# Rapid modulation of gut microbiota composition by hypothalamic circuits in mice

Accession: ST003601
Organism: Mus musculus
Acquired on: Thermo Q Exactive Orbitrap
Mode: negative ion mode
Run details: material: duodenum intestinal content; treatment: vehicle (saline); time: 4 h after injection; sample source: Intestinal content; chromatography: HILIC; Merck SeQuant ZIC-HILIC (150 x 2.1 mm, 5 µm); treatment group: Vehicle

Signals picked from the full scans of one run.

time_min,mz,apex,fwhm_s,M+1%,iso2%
11.41,267.9524,5.4e4,22,-,-
11.41,137.0257,4.2e4,22,-,-
11.46,337.0776,2.4e5,10,-,-
11.46,182.9975,1.3e5,77,-,-
11.46,138.0208,6.8e4,35,-,-
11.46,94.9726,5.1e4,25,-,-
11.51,178.9737,5.0e5,19,-,-
11.51,246.9600,1.9e5,22,-,-
11.51,266.0365,8.7e4,13,-,-
11.57,157.0128,5.4e5,29,-,-
11.57,113.0186,3.8e5,13,-,-
11.57,238.9320,3.6e5,19,-,-
11.57,112.9804,3.6e5,32,-,-
11.57,112.9544,3.5e5,16,-,-
11.57,248.9470,2.9e5,19,-,-
11.57,156.0289,2.3e5,13,-,-
11.57,170.9453,1.9e5,19,-,-
11.57,84.9912,1.8e5,26,-,-
11.57,374.9066,1.4e5,19,-,-
11.57,442.8936,1.4e5,19,-,-
11.57,186.0390,1.3e5,19,-,-
11.57,240.9289,1.3e5,22,-,-
11.57,91.9910,1.1e5,22,-,-
11.57,308.9159,8.1e4,19,-,-
11.57,181.0390,7.8e4,32,-,-
11.57,172.9420,7.5e4,19,-,-
11.57,197.9638,7.0e4,29,-,-
11.62,486.0144,7.9e5,10,-,-
11.62,792.8619,7.6e5,16,-,-
11.62,418.0278,6.4e5,10,-,-
11.62,482.0301,5.8e5,13,-,-
11.62,860.8504,4.4e5,16,-,-
11.62,622.8925,4.1e5,16,-,-
11.62,127.0026,3.1e5,19,-,-
11.62,262.9756,2.5e5,16,-,-
11.62,550.0165,2.5e5,13,-,-
11.62,330.9632,2.4e5,16,-,-
11.62,306.9190,2.4e5,19,-,-
11.62,62.2413,2.0e5,19,-,-
11.62,504.0113,1.6e5,13,-,-
11.62,639.9885,1.4e5,16,-,-
11.62,267.0983,1.3e5,13,-,-
11.62,194.9893,1.1e5,13,-,-
11.62,224.9997,1.0e5,19,-,-
11.62,292.9863,5.1e4,22,-,-
11.68,113.0200,3.1e5,13,-,-
11.68,180.9824,2.6e5,22,-,-
11.68,112.9946,2.0e5,22,-,-
11.68,180.9847,1.4e5,19,-,-
11.68,113.0015,1.3e5,16,-,-
11.68,510.8805,5.7e4,23,-,-
11.73,387.1144,3.2e5,16,-,-
11.73,112.9554,3.0e5,22,-,-
11.73,304.0337,1.7e5,13,-,-
11.73,333.9382,7.4e4,26,-,-
11.73,332.9220,6.8e4,22,-,-
11.73,623.3949,6.1e4,13,-,-
11.78,264.9342,8.5e4,19,-,-
11.84,391.0160,4.4e5,13,-,-
11.84,412.9978,3.0e5,13,-,-
11.84,127.0526,2.9e5,10,-,-
11.84,552.9844,2.8e5,13,-,-
11.84,168.9917,9.0e4,19,-,-
11.84,201.0023,7.4e4,29,-,-
11.89,222.9841,6.4e4,26,-,-
11.89,261.0224,5.7e4,32,-,-
11.89,289.0675,3.1e4,61,-,-
11.94,129.9770,6.8e5,16,-,-
11.94,372.1892,2.5e5,10,-,-
11.94,177.0413,6.7e4,100,-,-
11.94,295.2279,3.1e4,32,-,-
12.00,164.0398,4.4e5,13,-,-
12.00,193.0360,4.4e5,22,-,-
12.00,74.0249,3.4e5,22,-,-
12.00,90.9806,3.4e5,45,-,-
12.00,226.0395,2.9e5,13,-,-
12.00,240.0106,1.8e5,13,-,-
12.00,182.9804,1.0e5,42,-,-
12.00,307.9974,8.2e4,10,-,-
12.00,140.0366,5.5e4,48,-,-
12.00,170.0538,5.4e4,19,-,-
12.00,125.0368,5.4e4,202,-,-
12.00,173.0576,2.9e4,22,-,-
12.05,113.0370,6.1e5,13,-,-
12.05,217.0834,5.7e5,10,-,-
12.05,114.0208,3.3e5,13,-,-
12.05,201.0888,2.0e5,10,-,-
12.05,154.9997,1.6e5,45,-,-
12.05,78.9593,1.3e5,13,-,-
12.05,306.9813,1.2e5,19,-,-
12.05,308.0988,9.7e4,29,-,-
12.05,514.2835,7.8e4,48,-,-
12.05,465.2836,6.5e4,19,-,-
12.05,191.0205,5.7e4,35,-,-
12.05,205.0358,4.7e4,29,-,-
12.05,287.1358,4.7e4,16,-,-
12.05,147.0505,4.6e4,35,-,-
12.05,120.0711,4.6e4,32,-,-
12.05,78.9577,4.0e4,29,-,-
12.05,183.0050,3.6e4,48,-,-
